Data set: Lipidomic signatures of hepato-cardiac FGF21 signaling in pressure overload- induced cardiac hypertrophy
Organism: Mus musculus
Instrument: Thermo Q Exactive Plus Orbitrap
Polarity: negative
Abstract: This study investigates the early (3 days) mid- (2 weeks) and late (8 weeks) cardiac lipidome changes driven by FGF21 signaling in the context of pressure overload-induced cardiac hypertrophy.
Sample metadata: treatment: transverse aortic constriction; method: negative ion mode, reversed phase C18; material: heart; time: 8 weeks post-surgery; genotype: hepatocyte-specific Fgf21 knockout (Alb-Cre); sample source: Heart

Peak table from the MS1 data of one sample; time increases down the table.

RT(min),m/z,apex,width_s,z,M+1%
18.98,223.0194,7.6e4,22,-,-
18.98,195.0066,7.6e4,7,-,-
18.98,221.0037,7.0e4,4,-,-
18.98,300.1568,6.8e4,9,-,-
18.98,425.0261,6.6e4,10,-,-
18.98,179.0115,6.1e4,9,-,-
18.98,619.0421,5.9e4,50,-,-
18.99,267.0100,2.2e5,5,-,-
18.99,188.9807,1.6e5,3,-,-
18.99,317.0070,1.5e5,7,-,-
18.99,285.0007,1.4e5,6,-,-
18.99,235.0032,1.4e5,5,-,-
18.99,176.9971,1.4e5,5,-,-
18.99,265.1197,1.3e5,10,-,-
18.99,381.0201,1.3e5,8,-,-
18.99,286.1413,1.3e5,8,-,-
18.99,363.0296,1.3e5,6,-,-
18.99,241.0103,1.3e5,28,-,-
18.99,202.9966,1.3e5,3,-,-
18.99,272.1256,1.2e5,6,-,-
18.99,249.0191,1.1e5,3,-,-
18.99,200.9972,1.1e5,107,-,-
18.99,211.1082,1.0e5,9,-,-
18.99,395.0353,9.8e4,9,-,-
18.99,334.9982,9.8e4,8,-,-
18.99,463.0227,9.7e4,22,-,-
18.99,154.9914,9.4e4,15,-,-
18.99,281.0257,9.3e4,5,-,-
18.99,257.0053,9.0e4,15,-,-
18.99,289.0119,8.9e4,107,-,-
18.99,183.0073,8.3e4,14,-,-
18.99,194.9878,8.2e4,41,-,-
18.99,481.0131,8.1e4,61,-,-
18.99,210.1241,7.6e4,25,-,-
18.99,215.1031,7.4e4,15,-,-
18.99,202.1077,7.2e4,9,-,-
18.99,459.0479,7.1e4,8,-,-
18.99,569.0452,7.1e4,11,-,-
18.99,230.9882,7.0e4,6,-,-
18.99,228.1350,6.9e4,9,-,-
